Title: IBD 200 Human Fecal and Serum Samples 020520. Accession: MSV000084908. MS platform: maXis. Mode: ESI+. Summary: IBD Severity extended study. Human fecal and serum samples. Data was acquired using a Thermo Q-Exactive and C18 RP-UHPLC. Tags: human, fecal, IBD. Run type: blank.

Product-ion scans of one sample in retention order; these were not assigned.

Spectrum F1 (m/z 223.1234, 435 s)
Peak m/z = 171.0146 166.9462 155.0187 153.0038 138.9888 137.0089 122.9935 118.9982 116.9082 113.9641 104.9829 97.9688 75.0262 72.9384
Relative intensity = 21.4 23.6 22.1 44.0 19.5 90.8 19.3 100.0 21.9 26.6 19.4 20.3 50.4 18.4

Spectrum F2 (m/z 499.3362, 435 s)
Peak m/z = 497.3076 483.3302 465.3217 346.2219 345.7216 345.2196 338.2304 337.2180 336.2151 334.1707 239.1127 221.1026 153.0039 137.0086
Relative intensity = 48.8 26.2 22.3 30.8 42.3 100.0 24.5 16.7 26.3 24.0 30.3 18.1 17.5 19.2

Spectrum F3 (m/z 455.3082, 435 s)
Peak m/z = 453.2849 439.3038 326.1858 205.1084 196.9961 190.9502 171.0149 155.0192 154.0021 153.0031 137.0087 122.0142 121.0140 118.9983
Relative intensity = 10.7 8.1 5.8 4.4 4.4 3.9 21.2 9.9 5.0 35.6 69.8 4.6 100.0 12.5

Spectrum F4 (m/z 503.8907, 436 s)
Peak m/z = 501.3357 501.2490 485.3430 483.3297 467.3349 465.3169 347.7346 347.2350 339.2327 338.7332 338.2294 239.1142 221.1038 137.0084
Relative intensity = 43.3 37.9 34.1 51.3 47.8 35.5 40.3 98.9 55.9 64.1 100.0 78.0 51.9 28.5

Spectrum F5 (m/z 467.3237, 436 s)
Peak m/z = 465.2786 326.6877 326.1851 323.7166 323.2148 315.2127 314.7117 314.2105 306.2146 239.1138 221.1027 171.0135 153.0039 137.0081
Relative intensity = 96.9 33.1 84.4 28.8 70.4 34.0 75.0 100.0 32.0 59.4 29.7 28.6 53.9 68.1

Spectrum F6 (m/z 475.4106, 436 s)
Peak m/z = 326.6851 326.1847 272.1468 263.1416 254.1382 245.1317 230.1007 221.0970 179.0015 171.0146 155.0181 153.0027 137.0082 121.0140
Relative intensity = 25.8 78.2 20.9 77.5 27.1 20.3 18.2 39.7 28.8 30.6 17.4 50.9 79.4 100.0

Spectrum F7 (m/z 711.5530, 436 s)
Peak m/z = 709.5184 708.5078 649.3210 410.2803 405.1888 370.2698 369.2647 368.2661 367.2631 365.2431 307.2115
Relative intensity = 10.8 2.8 1.6 1.2 2.1 1.5 6.2 26.6 100.0 1.0 3.2

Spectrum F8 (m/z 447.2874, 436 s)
Peak m/z = 311.0414 293.0301 275.0201 229.0029 226.9495 213.0060 210.9905 208.9388 197.0123 196.9768 194.9963 190.9316 180.0024 179.0011
Relative intensity = 14.5 17.1 18.1 25.3 19.3 28.9 16.9 18.2 25.4 10.2 53.2 13.8 15.3 100.0

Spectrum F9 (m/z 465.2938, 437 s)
Peak m/z = 381.1779 326.6872 326.1843 325.1946 323.2153 314.7110 314.2108 263.1410 225.0425 221.0962 213.0071 179.0008 153.0037 137.0089
Relative intensity = 46.8 70.1 70.4 45.8 53.7 55.7 94.0 43.5 46.7 54.5 52.3 100.0 46.0 51.9

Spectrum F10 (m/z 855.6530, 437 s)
Peak m/z = 853.6183 535.3630 527.3521 523.3250 514.3745 513.3708 512.3622 511.3593 509.3456 473.2881 383.2526 381.2408 368.2654 367.2634
Relative intensity = 3.2 2.8 2.0 1.9 10.3 27.5 35.9 100.0 2.0 3.5 2.3 3.1 6.3 17.8

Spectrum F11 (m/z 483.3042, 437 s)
Peak m/z = 467.3355 327.6853 327.1842 326.6859 326.1841 264.1422 263.1424 239.1146 221.0997 171.0142 155.0194 153.0036 137.0087 121.0143
Relative intensity = 38.6 32.8 71.8 43.6 32.3 36.5 26.7 29.3 31.8 47.7 20.0 63.3 100.0 28.5

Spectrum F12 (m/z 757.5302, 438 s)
Peak m/z = 743.5293 509.2958 491.2867 474.2924 473.2896 436.3008 435.2967 434.2992 433.2979 413.2505 367.2629 305.2449 281.1053 263.0947
Relative intensity = 5.6 5.1 2.9 6.3 15.6 3.5 16.1 38.3 100.0 3.2 4.6 6.7 3.4 2.8

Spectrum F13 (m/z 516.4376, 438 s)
Peak m/z = 514.4039 513.3658 355.2522 337.2150 239.1125 223.1173 221.1024 205.1064 171.0149 155.0190 154.0026 153.0036 137.0090 121.0141
Relative intensity = 16.5 34.3 12.6 11.3 33.1 14.2 31.1 10.3 39.2 10.5 10.0 71.3 100.0 31.7

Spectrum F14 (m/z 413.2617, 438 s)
Peak m/z = 413.2563 397.2567 171.0118 169.0346 167.0551 153.0058 151.0249 149.0450 137.0092 133.0510 133.0138 121.0135 95.0868 77.0048
Relative intensity = 18.0 21.3 24.3 14.3 35.4 35.1 27.3 100.0 47.7 13.3 28.7 18.9 17.5 18.2

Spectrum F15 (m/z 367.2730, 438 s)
Peak m/z = 229.0017 223.1188 221.0950 213.0069 210.9919 197.0121 194.9958 180.9994 180.0020 179.0009 171.0143 153.0040 137.0086 121.0140
Relative intensity = 37.5 14.8 15.7 28.5 21.5 33.1 58.5 23.1 21.3 100.0 25.4 38.5 69.7 87.6

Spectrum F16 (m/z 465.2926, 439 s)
Peak m/z = 381.1773 326.1876 325.2006 322.1725 321.1671 315.2097 314.7126 314.2104 299.0587 263.1429 230.1019 221.0995 179.0020 137.0079
Relative intensity = 36.5 41.6 68.5 40.3 82.7 38.6 38.5 100.0 38.6 70.5 39.1 46.6 63.5 67.0

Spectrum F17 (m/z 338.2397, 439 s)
Peak m/z = 336.3090 335.3049 329.7246 329.2231 303.2293 252.1480 233.1476 221.0946 179.0516 167.0163 144.9997 124.0012 121.1024 121.0134
Relative intensity = 100.0 15.0 9.7 17.4 11.4 10.3 9.9 15.5 9.6 11.8 15.0 9.7 12.1 9.7

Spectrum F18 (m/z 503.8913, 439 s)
Peak m/z = 501.3385 501.2464 485.3427 483.3286 471.3677 467.3360 347.7350 347.2354 339.2304 338.7309 338.2306 239.1123 221.1022 153.0037
Relative intensity = 39.3 30.5 21.5 30.9 23.3 30.0 36.5 77.5 45.7 53.2 100.0 73.1 31.0 21.8

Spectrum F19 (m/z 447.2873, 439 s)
Peak m/z = 311.0405 293.0322 275.0229 229.0010 226.9496 218.9341 213.0054 210.9913 208.9373 197.0119 194.9964 190.9279 180.0023 179.0021
Relative intensity = 14.6 12.9 19.6 28.9 30.2 12.8 20.9 25.5 26.7 41.6 69.6 16.8 14.0 100.0

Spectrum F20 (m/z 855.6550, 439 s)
Peak m/z = 551.2618 535.3651 527.3497 515.3671 514.3726 513.3687 512.3616 511.3593 509.3441 473.2930 383.2598 381.2458 368.2673 367.2634
Relative intensity = 2.0 1.8 2.7 2.0 12.1 36.7 42.9 100.0 2.9 2.7 3.1 1.6 5.1 24.5

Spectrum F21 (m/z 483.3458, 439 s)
Peak m/z = 467.3356 327.6840 327.1842 326.6835 326.1836 264.1423 263.1426 239.1122 221.1000 171.0145 155.0184 153.0031 137.0087 121.0142
Relative intensity = 37.0 21.6 54.4 31.7 17.0 38.3 31.9 31.2 30.4 51.6 20.3 61.5 100.0 16.5

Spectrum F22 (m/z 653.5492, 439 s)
Peak m/z = 635.5235 367.2625 345.7245 345.2206 334.1721 329.2853 327.2704 327.1853 326.6853 326.1846 311.2739 263.1432 171.0138 153.0048
Relative intensity = 14.8 40.8 18.1 30.8 19.4 18.2 45.4 27.1 40.1 100.0 20.7 16.1 20.5 23.8

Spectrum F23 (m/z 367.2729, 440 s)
Peak m/z = 229.0027 223.1187 213.0081 210.9910 205.1084 197.0108 195.9965 194.9967 180.9989 180.0018 179.0015 153.0039 137.0084 121.0136
Relative intensity = 24.2 19.2 28.9 20.5 22.9 36.8 15.0 65.1 20.5 14.4 100.0 27.9 77.1 96.1

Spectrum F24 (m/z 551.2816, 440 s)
Peak m/z = 549.2828 537.3846 398.7326 398.2311 327.1835 326.6866 326.1862 272.1491 264.1385 263.1427 239.1119 221.0984 153.0016 137.0086
Relative intensity = 55.9 44.9 65.1 69.8 41.1 44.9 100.0 49.1 29.5 62.3 40.6 29.0 43.4 34.7

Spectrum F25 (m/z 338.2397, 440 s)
Peak m/z = 336.3101 335.3052 323.2390 318.1979 253.1436 252.1511 221.0933 188.0553 154.0023 152.9986 146.0054 137.0052 126.9885 121.0131
Relative intensity = 100.0 34.9 15.4 8.7 8.4 16.7 11.7 11.1 13.7 9.3 9.5 17.4 9.7 15.4

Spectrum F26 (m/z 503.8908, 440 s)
Peak m/z = 501.3373 501.2498 485.3432 483.3289 467.3338 348.2346 347.7354 347.2348 339.2317 338.7312 338.2310 239.1135 221.1034 137.0096
Relative intensity = 44.6 37.0 27.0 40.8 44.9 25.5 54.0 95.4 61.0 61.2 100.0 61.8 38.2 27.8

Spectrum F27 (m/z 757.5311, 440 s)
Peak m/z = 509.2942 475.2865 474.2921 473.2895 436.2998 435.2955 434.2985 433.2973 429.3105 413.2554 367.2639 305.2451 281.1062 263.0960
Relative intensity = 2.0 2.3 5.5 12.0 4.8 15.4 39.9 100.0 2.7 2.5 3.0 6.6 4.1 3.9

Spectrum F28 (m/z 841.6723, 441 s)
Peak m/z = 839.6317 839.5602 536.2628 535.2593 509.3427 507.2706 498.3813 497.3848 497.3113 370.2755 369.2749 368.2668 367.2632 359.2840
Relative intensity = 2.0 1.7 2.8 5.5 2.8 1.5 1.4 2.4 1.9 1.6 11.2 24.6 100.0 1.9

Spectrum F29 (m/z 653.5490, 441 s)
Peak m/z = 368.2641 367.2627 345.2197 334.1723 329.2829 327.2707 327.1869 326.6850 326.1846 311.2764 263.1430 171.0145 153.0031 77.0057
Relative intensity = 12.3 34.7 27.3 14.7 21.2 38.7 15.1 32.7 100.0 16.1 18.4 14.1 13.2 13.7

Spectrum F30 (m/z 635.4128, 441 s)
Peak m/z = 335.1892 331.1929 330.1960 329.1937 328.1822 327.6857 327.1851 326.6860 326.1852 307.2133 289.2019 272.1484 263.1421 179.0022
Relative intensity = 2.5 9.6 23.6 100.0 2.8 4.9 11.4 23.5 37.8 3.0 2.2 3.1 7.4 2.3

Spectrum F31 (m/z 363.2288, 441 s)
Peak m/z = 229.0013 227.0231 213.0061 211.0276 210.9917 209.0470 209.0109 197.0115 194.9967 193.0170 180.0014 179.0012 137.0086 121.0143
Relative intensity = 32.8 19.1 27.1 23.6 20.8 14.6 20.7 36.2 57.7 43.8 19.1 100.0 35.3 42.5

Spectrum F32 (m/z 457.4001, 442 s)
Peak m/z = 455.2929 455.2635 439.3030 221.1035 171.0135 155.0197 154.0042 153.0037 139.0044 137.0083 123.0110 122.0133 121.0137 118.9981
Relative intensity = 15.2 16.7 6.1 9.0 22.7 20.6 8.4 34.8 6.5 83.9 10.4 11.2 100.0 15.2

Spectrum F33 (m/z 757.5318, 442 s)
Peak m/z = 509.2891 475.2886 474.2937 473.2899 436.2979 435.2971 434.2995 433.2970 413.2481 305.2438 281.1051 267.0934 263.0956 249.0778
Relative intensity = 2.2 2.1 3.9 10.9 3.4 14.6 39.2 100.0 4.0 5.8 4.1 2.2 2.1 2.2

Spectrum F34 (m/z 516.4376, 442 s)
Peak m/z = 514.3655 513.3726 497.3777 364.6871 364.1830 239.1125 221.1014 205.1091 171.0141 155.0194 154.0050 153.0038 137.0089 121.0140
Relative intensity = 28.2 64.2 16.2 13.4 12.1 59.2 44.6 13.9 44.0 24.5 18.2 98.0 100.0 55.3

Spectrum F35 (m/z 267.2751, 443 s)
Peak m/z = 190.9510 109.1013 100.9710 97.1001 95.0852 93.0709 91.0547 84.0890 83.0848 81.0705 79.0556 71.0866 69.0692 67.0546
Relative intensity = 10.2 43.2 9.7 11.7 90.8 25.5 12.4 8.9 17.1 100.0 20.8 10.2 22.3 50.8

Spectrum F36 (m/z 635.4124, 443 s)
Peak m/z = 335.1883 331.1917 330.1957 329.1933 328.1832 327.6849 327.1851 326.6861 326.1849 307.2106 281.1031 272.1479 263.1424 179.0015
Relative intensity = 1.9 9.2 23.8 100.0 2.0 3.6 10.1 17.8 35.1 2.7 1.9 1.9 7.8 1.9

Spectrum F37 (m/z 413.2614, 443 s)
Peak m/z = 397.2532 179.0010 171.0135 169.0322 167.0546 155.0177 153.0034 151.0242 149.0460 137.0083 133.0522 133.0140 121.0137 103.0196
Relative intensity = 16.2 13.8 17.0 13.5 42.2 12.9 32.3 28.9 100.0 54.5 16.4 20.6 19.5 12.9

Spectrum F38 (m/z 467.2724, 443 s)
Peak m/z = 326.1848 323.2159 314.7097 314.2114 263.1422 239.1137 221.0998 194.9962 179.0012 171.0138 155.0184 153.0030 137.0090 121.0146
Relative intensity = 21.8 21.3 16.8 51.3 18.4 19.4 29.3 14.4 18.9 42.1 20.3 61.5 100.0 14.6

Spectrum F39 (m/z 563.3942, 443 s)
Peak m/z = 561.4042 561.3085 561.1146 560.3375 411.7753 411.2755 410.7801 410.2765 399.2332 398.7341 398.2335 326.6863 326.1858 305.2473
Relative intensity = 11.9 44.4 20.4 19.3 14.3 41.6 47.6 100.0 13.0 23.7 23.1 23.8 44.5 15.7

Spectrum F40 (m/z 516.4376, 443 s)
Peak m/z = 514.3724 513.3653 481.3175 467.3312 364.1797 240.1155 239.1129 221.1016 205.1089 171.0146 155.0158 153.0034 137.0089 121.0138
Relative intensity = 28.6 56.1 13.6 12.5 11.7 9.3 35.7 35.3 11.1 52.6 10.4 59.3 100.0 38.2

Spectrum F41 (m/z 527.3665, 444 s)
Peak m/z = 525.3381 509.3420
Relative intensity = 100.0 2.7

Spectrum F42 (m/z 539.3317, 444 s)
Peak m/z = 537.3019 524.4099 523.4071 523.3229 379.3130 308.2113 307.2110 289.2015 239.1115 223.1203 221.1032 205.1082 137.0094 121.0139
Relative intensity = 52.3 18.7 52.8 27.0 22.2 22.8 100.0 69.1 21.1 41.4 25.8 54.5 37.3 35.7

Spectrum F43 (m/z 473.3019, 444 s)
Peak m/z = 433.2963 239.1127 221.1022 194.9948 179.0011 171.0144 164.9849 155.0194 154.0039 153.0038 138.0107 137.0086 121.0133 118.9983
Relative intensity = 8.6 21.2 21.3 10.2 16.3 44.6 9.5 16.7 9.1 57.9 11.2 100.0 69.5 20.7

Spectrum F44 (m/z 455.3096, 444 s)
Peak m/z = 453.2785 439.3069 326.1847 263.1417 205.1079 179.0018 171.0140 155.0183 153.0029 139.0246 137.0084 122.0152 121.0134 118.9979
Relative intensity = 11.1 8.6 6.5 6.0 6.9 6.2 24.2 10.6 37.2 5.3 72.8 5.3 100.0 14.2

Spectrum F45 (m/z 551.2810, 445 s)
Peak m/z = 549.2924 537.3898 398.7337 398.2350 386.2581 326.1861 263.1435 263.1162 214.9869 209.0486 196.9747 171.0133 153.0030 137.0085
Relative intensity = 38.4 35.0 77.4 100.0 34.3 67.0 35.4 32.3 35.7 33.0 33.2 40.9 41.3 41.8

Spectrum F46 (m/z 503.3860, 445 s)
Peak m/z = 501.3354 501.2503 485.3436 483.3269 467.3363 348.2349 347.7361 347.2351 339.2323 338.7300 338.2296 239.1122 221.1023 153.0041
Relative intensity = 44.4 39.3 29.1 28.6 46.7 24.9 51.1 92.0 47.0 64.6 100.0 52.0 34.4 24.9

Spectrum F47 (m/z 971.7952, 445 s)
Peak m/z = 669.3265 668.3297 667.3289 666.3243 528.3564 527.3545 525.3369 512.3553 511.3620 499.3797 498.3823 497.3799 487.2705 469.2754
Relative intensity = 2.8 4.8 8.9 7.1 2.8 7.4 4.2 3.9 5.8 14.1 37.0 100.0 5.0 3.4

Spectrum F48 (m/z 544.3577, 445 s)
Peak m/z = 542.4220 542.3334 541.4216 541.3300 524.4136 523.4083 308.2121 307.2118 289.2008 239.1115 223.1171 205.1077 137.0090 121.0141
Relative intensity = 7.3 60.4 13.6 100.0 6.6 11.2 9.0 27.4 16.4 7.8 15.2 11.5 10.0 10.2

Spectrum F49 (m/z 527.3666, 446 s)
Peak m/z = 525.3379 509.3421 326.1853 177.1268
Relative intensity = 100.0 2.5 1.8 1.4

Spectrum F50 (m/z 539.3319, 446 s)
Peak m/z = 537.2995 523.4093 523.3205 433.3003 308.2144 307.2114 289.2010 239.1120 223.1197 221.1024 205.1076 153.0032 137.0086 121.0135
Relative intensity = 36.4 40.8 20.2 14.3 21.1 100.0 64.7 26.7 42.7 21.3 31.8 25.4 37.1 38.9

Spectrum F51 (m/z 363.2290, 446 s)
Peak m/z = 229.0020 227.0231 213.0070 211.0272 210.9915 209.0107 197.0117 194.9966 193.0166 180.0014 179.0017 153.0034 137.0087 121.0138
Relative intensity = 26.9 18.7 25.3 21.5 24.5 14.4 27.6 52.1 44.4 13.0 100.0 13.4 29.0 43.6

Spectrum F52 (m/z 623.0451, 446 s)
Peak m/z = 558.0145 541.0037 540.0031 477.9865 475.9904 455.9900 415.9711 413.9787 393.9697 326.6889 326.1864 321.2396 319.2234 121.0145
Relative intensity = 26.0 10.3 100.0 32.9 13.6 14.1 10.2 12.8 15.9 11.8 18.5 13.2 57.9 10.4

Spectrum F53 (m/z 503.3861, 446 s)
Peak m/z = 501.3373 501.2510 483.3269 467.3341 348.2350 347.7367 347.2350 339.2307 338.7308 338.2313 239.1134 221.1017 153.0028 137.0087
Relative intensity = 40.2 33.2 24.2 30.6 18.5 39.5 81.1 38.1 64.0 100.0 46.7 34.0 18.3 28.2

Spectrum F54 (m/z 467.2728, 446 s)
Peak m/z = 363.1653 323.2161 314.2119 313.1566 263.1430 221.0998 188.1244 177.1281 171.0137 155.0184 153.0038 137.0088 134.9942 121.0146
Relative intensity = 17.4 15.5 46.2 20.5 18.1 15.5 20.3 19.5 36.6 18.6 69.9 100.0 16.8 26.5

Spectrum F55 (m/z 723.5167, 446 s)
Peak m/z = 721.4818 721.3857 720.4727 707.4916 399.2669 397.2532 396.2609 389.7690 389.2613 383.2345 381.2433 367.2654 327.2692 313.1532
Relative intensity = 100.0 5.9 5.2 4.6 6.2 5.1 7.0 5.2 5.2 8.8 7.0 16.1 10.8 9.4

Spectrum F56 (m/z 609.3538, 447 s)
Peak m/z = 607.3209 433.2967 308.2127 307.2113 305.2445 290.2032 289.2010 239.1128 223.1181 221.1026 205.1074 153.0035 137.0087 121.0136
Relative intensity = 12.0 17.9 7.3 100.0 7.5 4.7 62.0 15.1 28.3 12.0 32.3 5.6 11.8 16.1

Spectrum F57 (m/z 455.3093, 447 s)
Peak m/z = 453.2838 439.3028 179.0019 171.0140 155.0184 153.0039 139.0212 139.0063 138.0086 137.0086 122.0135 121.0133 118.9982 104.9819
Relative intensity = 9.0 10.4 4.5 27.4 14.8 37.0 4.0 3.7 8.4 75.0 10.4 100.0 11.9 4.9

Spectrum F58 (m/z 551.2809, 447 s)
Peak m/z = 549.3534 549.2847 399.2332 398.7316 398.2297 326.1824 263.1411 263.1091 239.1132 210.0482 209.0513 171.0151 153.0005 137.0074
Relative intensity = 32.4 44.3 37.4 39.9 100.0 54.8 40.3 23.6 34.0 22.5 26.8 41.6 26.5 33.0

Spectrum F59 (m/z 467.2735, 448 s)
Peak m/z = 326.6848 326.1854 314.7100 314.2085 239.1126 221.1021 188.1264 178.9998 171.0147 155.0192 153.0027 137.0085 134.9922 121.0134
Relative intensity = 14.6 24.8 15.1 41.0 19.1 19.7 13.0 14.7 38.3 17.4 74.1 100.0 15.6 16.8

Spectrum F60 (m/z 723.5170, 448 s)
Peak m/z = 721.4785 721.4035 720.4652 720.4153 473.2892 410.2758 398.2645 396.2578 391.1657 383.2495 367.2608 327.2690 319.2205 307.2108
Relative intensity = 100.0 7.7 6.9 6.7 7.0 16.0 12.5 12.3 6.7 10.7 23.6 6.2 9.2 9.5

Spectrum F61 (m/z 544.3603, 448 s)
Peak m/z = 542.3331 541.4193 541.3296 524.4081 523.4087 308.2102 307.2103 289.2020 239.1125 223.1186 221.1021 205.1076 137.0090 121.0140
Relative intensity = 64.5 15.0 100.0 7.7 15.7 10.0 27.7 18.9 9.1 15.1 7.8 17.3 16.7 14.6

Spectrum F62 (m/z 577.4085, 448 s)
Peak m/z = 411.1836 393.1758 339.0910 327.0906 325.0757 323.0961 309.0825 256.9781 254.9983 240.9844 239.0043 238.9675 225.9875 224.9887
Relative intensity = 27.9 27.7 26.2 36.8 63.2 30.5 65.4 20.8 54.2 65.0 65.1 27.7 25.2 100.0

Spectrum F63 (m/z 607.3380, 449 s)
Peak m/z = 605.3121 329.1924 326.6856 326.1837 307.2136 306.2466 305.2444 303.2285 289.2021 223.1181 221.1026 205.1071 137.0087 121.0141
Relative intensity = 26.0 12.2 11.8 13.4 47.8 11.0 100.0 14.2 23.0 17.5 12.2 21.6 12.7 18.1

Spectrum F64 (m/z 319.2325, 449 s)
Peak m/z = 172.0144 171.0153 167.0189 155.0179 153.0039 151.0267 149.0451 149.0085 138.0088 137.0089 122.0143 121.0130 118.9980 105.0182
Relative intensity = 13.1 23.8 12.5 39.0 49.7 13.1 26.6 22.8 13.0 92.4 19.0 100.0 37.5 68.7

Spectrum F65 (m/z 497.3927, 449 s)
Peak m/z = 381.1797 345.7200 345.2178 339.2337 337.2130 336.2120 334.1680 223.1187 205.1073 171.0136 155.0182 153.0030 137.0084 121.0134
Relative intensity = 12.8 16.3 33.3 13.7 17.4 25.9 17.7 13.0 15.3 38.3 14.7 42.4 73.9 100.0

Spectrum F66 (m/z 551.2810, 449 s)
Peak m/z = 549.3472 549.2852 399.2337 398.7319 398.2318 327.6874 326.6855 326.1858 263.1391 254.1409 239.1108 210.0491 209.0492 137.0074
Relative intensity = 24.2 51.8 34.3 35.0 100.0 26.3 32.0 37.5 64.1 22.3 24.6 33.1 30.1 47.0

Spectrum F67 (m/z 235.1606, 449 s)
Peak m/z = 167.0552 151.0254 149.0454 137.0087 133.0501 132.9638 124.0026 121.0135 119.0003 118.9477 114.9530 100.9360 75.0267 73.0470
Relative intensity = 33.8 21.9 100.0 27.4 67.5 17.5 27.0 22.9 18.1 26.1 33.1 53.5 19.4 65.1

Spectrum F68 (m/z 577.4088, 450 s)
Peak m/z = 411.1846 409.1711 393.1752 339.0929 327.0906 325.0766 323.0975 309.0826 256.9790 254.9989 240.9841 239.0051 238.9676 224.9893
Relative intensity = 43.3 32.4 36.2 32.3 38.6 79.6 32.2 67.4 38.4 59.3 58.3 75.8 38.2 100.0

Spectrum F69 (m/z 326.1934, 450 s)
Peak m/z = 307.2117 263.1427 254.1369 245.1317 223.1194 221.0977 205.1082 171.0139 155.0182 153.0035 137.0083 121.0136 95.0159 77.0052
Relative intensity = 8.7 29.9 10.7 10.6 15.5 22.2 25.5 23.5 10.7 32.7 67.5 100.0 10.5 50.2

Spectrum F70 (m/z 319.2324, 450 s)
Peak m/z = 189.1102 171.0149 155.0180 153.0034 149.0439 139.0033 138.0105 137.0087 135.0298 122.0131 121.0141 118.9980 105.0194 103.0038
Relative intensity = 7.6 24.6 15.0 22.3 16.9 7.7 9.9 61.8 8.6 14.3 100.0 37.7 51.7 7.3

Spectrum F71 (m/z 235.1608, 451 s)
Peak m/z = 167.0570 149.0459 133.0497 133.0119 132.9650 124.0017 118.9995 118.9478 116.0045 114.9525 100.9371 96.9859 75.0271 73.0469
Relative intensity = 24.3 74.4 100.0 24.2 24.5 53.1 18.1 23.7 19.6 45.8 59.9 21.7 34.0 53.6

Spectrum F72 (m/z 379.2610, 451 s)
Peak m/z = 363.3168 211.0559 210.9929 210.0487 209.0484 195.0019 193.0527 193.0176 179.0031 145.0428 129.0486 127.0317 111.0380 73.0479
Relative intensity = 24.4 22.5 15.1 21.0 100.0 17.0 73.6 16.3 18.4 25.6 70.4 25.0 72.4 18.9

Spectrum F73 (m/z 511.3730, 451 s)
Peak m/z = 509.3440 345.2189 309.0468 257.9779 256.9782 254.9630 242.9572 240.9477 239.0044 238.9675 224.9521 221.1025 153.0033 137.0087
Relative intensity = 47.0 28.7 26.5 26.9 73.0 43.6 28.7 61.1 22.5 100.0 81.1 21.1 29.8 59.8

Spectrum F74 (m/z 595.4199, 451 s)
Peak m/z = 435.2975 434.2979 433.2969 325.0751 281.1043 267.0882 265.0776 263.0956 249.0796 229.0030 213.0064 197.0114 194.9960 179.0014
Relative intensity = 18.7 47.2 100.0 6.1 18.2 11.0 6.1 9.6 15.1 7.1 6.9 12.5 16.7 26.3

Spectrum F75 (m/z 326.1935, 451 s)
Peak m/z = 263.1424 239.1128 230.0993 223.1179 221.0973 205.1075 179.0482 171.0136 155.0200 153.0037 137.0087 121.0139 95.0161 77.0054
Relative intensity = 29.5 10.5 12.1 17.3 24.6 19.2 9.5 26.1 13.2 39.3 68.8 100.0 11.5 44.3

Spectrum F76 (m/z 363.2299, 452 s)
Peak m/z = 229.0007 227.0222 213.0069 211.0272 210.9915 209.0124 197.0107 194.9961 193.0172 180.0003 179.0014 153.0034 137.0084 121.0136
Relative intensity = 28.0 18.6 27.4 26.0 16.3 19.8 35.9 59.1 40.7 16.3 100.0 10.7 30.6 40.4

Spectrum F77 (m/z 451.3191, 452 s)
Peak m/z = 433.2958 249.0795 228.9999 214.9893 213.0050 210.9906 197.0116 195.9952 194.9961 180.9962 180.0025 179.0011 164.9863 137.0086
Relative intensity = 14.4 15.5 24.8 15.3 40.5 25.1 36.3 17.8 79.5 27.8 32.9 100.0 32.0 14.1

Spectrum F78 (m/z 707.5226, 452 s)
Peak m/z = 705.4810 705.4259 704.4288 405.1882 403.2133 399.2767 398.2331 386.2259 377.7209 377.2201 368.2667 367.2629 307.2102 196.9758
Relative intensity = 5.7 3.0 3.4 4.7 3.3 4.9 2.9 3.3 5.0 6.2 13.8 100.0 5.2 3.3

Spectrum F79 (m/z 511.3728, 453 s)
Peak m/z = 509.3435 336.2128 309.0455 257.9768 256.9794 254.9625 242.9641 240.9476 239.9705 238.9680 224.9513 171.0139 153.0033 137.0091
Relative intensity = 56.9 23.4 32.4 26.8 100.0 47.5 55.8 61.8 28.5 90.6 58.4 33.6 26.3 65.8

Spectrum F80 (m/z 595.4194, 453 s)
Peak m/z = 435.2949 434.2985 433.2964 281.1069 267.0906 263.0940 249.0796 229.0010 213.0069 197.0116 194.9974 180.9823 179.0007 164.9857
Relative intensity = 17.8 35.8 100.0 11.3 14.0 10.7 14.1 6.9 10.7 9.9 15.5 7.1 26.4 7.3

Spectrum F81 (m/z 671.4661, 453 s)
Peak m/z = 669.4328 668.4221 653.4349 368.2679 367.2615 367.2151 348.2368 347.7371 347.2361 345.2206 339.2280 338.7316 338.2283 326.1843
Relative intensity = 100.0 5.6 6.2 9.0 31.0 12.2 9.7 18.2 37.2 6.2 12.0 23.2 40.3 8.4

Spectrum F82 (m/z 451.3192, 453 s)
Peak m/z = 229.0006 226.9497 214.9867 213.0058 210.9916 197.0106 195.9965 194.9966 180.9979 180.9808 180.0008 179.0011 164.9857 137.0079
Relative intensity = 24.3 12.9 13.3 22.8 20.4 34.9 14.8 49.8 14.7 19.8 23.6 100.0 34.9 17.2

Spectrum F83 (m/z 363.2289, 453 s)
Peak m/z = 229.0007 227.0230 213.0074 211.0271 210.9910 209.0114 197.0122 194.9966 193.0171 180.0032 179.0009 153.0046 137.0083 121.0135
Relative intensity = 31.1 21.4 32.1 30.5 28.1 21.2 29.7 54.8 43.3 12.6 100.0 12.9 25.8 41.4

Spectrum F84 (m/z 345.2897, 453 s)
Peak m/z = 263.1440 223.1171 221.0969 205.1071 179.0007 174.9568 171.0132 155.0188 153.0028 137.0078 121.0140 118.9985 104.9826 77.0053
Relative intensity = 9.2 13.2 9.1 10.1 8.6 6.8 30.4 15.7 41.8 79.8 100.0 11.4 9.3 10.6

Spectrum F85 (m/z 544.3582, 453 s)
Peak m/z = 542.4188 542.3326 541.4172 541.3300 525.4052 525.3377 524.4114 523.4104 523.3208 379.3163 307.2111 205.1089 137.0093 121.0135
Relative intensity = 4.6 65.6 10.4 100.0 3.9 6.7 7.0 12.1 5.2 5.7 8.4 3.7 3.9 4.6

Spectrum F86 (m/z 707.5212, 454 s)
Peak m/z = 705.4675 705.4231 705.3192 704.4332 417.2103 405.1876 400.2798 399.2667 399.1970 378.2183 377.7202 377.2238 368.2653 367.2632
Relative intensity = 3.7 4.0 2.9 5.3 3.9 3.3 3.0 5.0 2.7 3.7 4.0 5.9 11.1 100.0

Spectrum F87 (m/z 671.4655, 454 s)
Peak m/z = 669.4335 668.4221 368.2705 367.2628 367.2146 348.7366 348.2344 347.7335 347.2357 339.2311 338.7317 338.2298 153.0033 137.0108
Relative intensity = 100.0 5.0 8.8 41.1 9.2 5.0 9.1 18.2 42.7 16.6 35.3 45.3 5.1 6.0

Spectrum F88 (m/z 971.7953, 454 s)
Peak m/z = 667.3287 666.3311 527.3541 525.3395 513.3718 512.3596 511.3614 503.2590 500.3822 499.3797 498.3826 497.3797 487.2676 469.2775
Relative intensity = 2.9 2.1 2.1 3.4 1.3 1.9 5.6 1.3 3.0 14.7 39.6 100.0 2.8 2.2

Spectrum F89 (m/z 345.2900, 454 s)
Peak m/z = 263.1435 221.0970 205.1078 179.0025 171.0138 155.0185 153.0030 138.0100 137.0083 122.0125 121.0138 118.9978 104.9832 77.0058
Relative intensity = 7.7 9.1 7.2 7.6 22.8 14.6 41.6 6.4 74.2 9.6 100.0 9.3 6.4 12.2

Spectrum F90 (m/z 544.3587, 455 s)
Peak m/z = 542.4192 542.3327 541.4169 541.3288 525.4093 525.3375 524.4146 523.4098 523.3188 379.3133 307.2134 289.2022 153.0049 137.0087
Relative intensity = 9.7 70.0 13.3 100.0 4.7 11.0 7.1 17.7 5.8 8.8 4.6 4.4 5.9 6.7

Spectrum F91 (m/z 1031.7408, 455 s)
Peak m/z = 553.2636 552.2672 551.2625 544.3479 543.3397 542.3356 541.3325 530.3627 529.3591 528.3543 527.3516 526.3417 525.3383 511.3593
Relative intensity = 9.0 6.2 3.7 3.6 6.9 6.1 14.4 4.6 16.2 36.4 100.0 33.6 71.1 6.3
